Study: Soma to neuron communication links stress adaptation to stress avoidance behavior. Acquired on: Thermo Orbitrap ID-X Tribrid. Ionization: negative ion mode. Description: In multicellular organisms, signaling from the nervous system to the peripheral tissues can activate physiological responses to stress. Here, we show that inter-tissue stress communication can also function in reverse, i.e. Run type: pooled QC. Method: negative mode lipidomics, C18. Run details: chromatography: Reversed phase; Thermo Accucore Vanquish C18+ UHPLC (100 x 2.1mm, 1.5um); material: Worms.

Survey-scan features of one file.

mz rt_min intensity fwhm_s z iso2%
469.353 6.19 4.9e4 14 - -
427.233 6.21 1.1e5 24 - -
880.570 6.21 1.1e5 15 - -
341.123 6.21 8.5e4 67 - -
284.122 6.21 6.8e4 24 - -
346.159 6.21 6.1e4 24 - -
772.513 6.24 3.1e5 8 1 -
379.252 6.24 1.8e5 8 - -
283.228 6.24 1.3e5 15 - -
369.191 6.24 1.3e5 26 - -
461.202 6.24 1.2e5 28 - -
783.500 6.24 9.6e4 18 - -
301.093 6.24 8.9e4 14 - -
451.218 6.24 8.7e4 32 - -
521.260 6.24 8.2e4 84 - -
272.122 6.24 7.6e4 292 - -
415.270 6.24 7.2e4 289 - -
258.106 6.24 6.5e4 259 - -
453.234 6.24 6.4e4 62 - -
360.174 6.24 6.1e4 93 - -
302.169 6.24 5.8e4 53 - -
557.297 6.24 5.6e4 15 - -
258.143 6.24 5.1e4 104 - -
290.132 6.24 5.0e4 69 - -
490.238 6.24 5.0e4 17 - -
575.271 6.24 5.0e4 34 - -
489.307 6.24 4.7e4 17 - -
580.339 6.26 3.7e5 8 1 -
375.166 6.26 2.9e5 698 - -
463.346 6.26 2.7e5 12 - -
284.256 6.26 2.7e5 8 - -
395.192 6.26 2.1e5 6 - -
512.244 6.26 1.9e5 9 - -
329.124 6.26 1.8e5 12 - -
461.144 6.26 1.7e5 6 - -
441.253 6.26 1.4e5 9 - -
505.265 6.26 1.2e5 12 - -
457.207 6.26 1.2e5 9 - -
316.148 6.26 1.0e5 34 - -
381.241 6.26 1.0e5 9 - -
501.307 6.26 1.0e5 14 - -
385.150 6.26 1.0e5 12 - -
450.198 6.26 8.8e4 11 - -
437.239 6.26 8.3e4 14 - -
507.281 6.26 8.1e4 18 - -
355.139 6.26 8.0e4 49 - -
327.108 6.26 7.6e4 11 - -
305.124 6.26 6.9e4 23 - -
462.242 6.26 6.6e4 26 - -
505.229 6.26 6.5e4 43 - -
485.275 6.26 6.3e4 160 - -
408.151 6.26 6.2e4 14 - -
392.200 6.26 6.1e4 20 - -
483.369 6.26 6.1e4 21 - -
359.244 6.26 5.8e4 133 - -
795.500 6.26 5.7e4 17 - -
543.390 6.26 5.7e4 9 - -
541.374 6.26 4.8e4 11 - -
625.577 6.29 4.5e5 6 - -
910.580 6.29 2.8e5 8 1 -
671.521 6.29 2.5e5 6 - -
269.139 6.29 2.3e5 200 - -
283.248 6.29 2.2e5 11 - -
415.197 6.29 2.1e5 638 - -
321.155 6.29 1.7e5 26 - -
343.212 6.29 1.5e5 11 - -
291.145 6.29 1.4e5 15 - -
455.145 6.29 1.2e5 6 - -
377.218 6.29 1.2e5 27 - -
460.224 6.29 1.1e5 11 - -
487.291 6.29 1.1e5 15 - -
271.082 6.29 1.1e5 15 - -
876.595 6.29 1.0e5 18 1 -
443.192 6.29 8.9e4 295 - -
494.223 6.29 8.9e4 11 - -
469.229 6.29 8.7e4 11 - -
332.143 6.29 8.6e4 12 - -
274.101 6.29 8.4e4 20 - -
300.153 6.29 8.2e4 43 - -
368.241 6.29 8.0e4 11 - -
543.281 6.29 7.7e4 17 - -
436.182 6.29 7.7e4 9 - -
555.390 6.29 7.6e4 11 - -
345.119 6.29 7.3e4 32 - -
882.583 6.29 6.3e4 9 - -
513.270 6.29 5.8e4 35 - -
297.098 6.29 5.7e4 18 - -
470.188 6.29 4.7e4 12 - -
782.497 6.31 1.6e5 9 - -
371.134 6.31 6.8e4 72 - -
549.255 6.31 5.3e4 111 - -
765.470 6.34 7.4e4 9 - -
411.348 6.37 4.6e5 6 - -
846.528 6.37 4.6e5 9 1 19
729.449 6.37 2.2e5 14 1 -
762.534 6.37 1.4e5 12 - -
862.580 6.37 7.8e4 6 - -
393.213 6.37 5.6e4 21 - -
369.337 6.39 2.9e5 15 1 -
815.486 6.39 1.7e5 8 - -
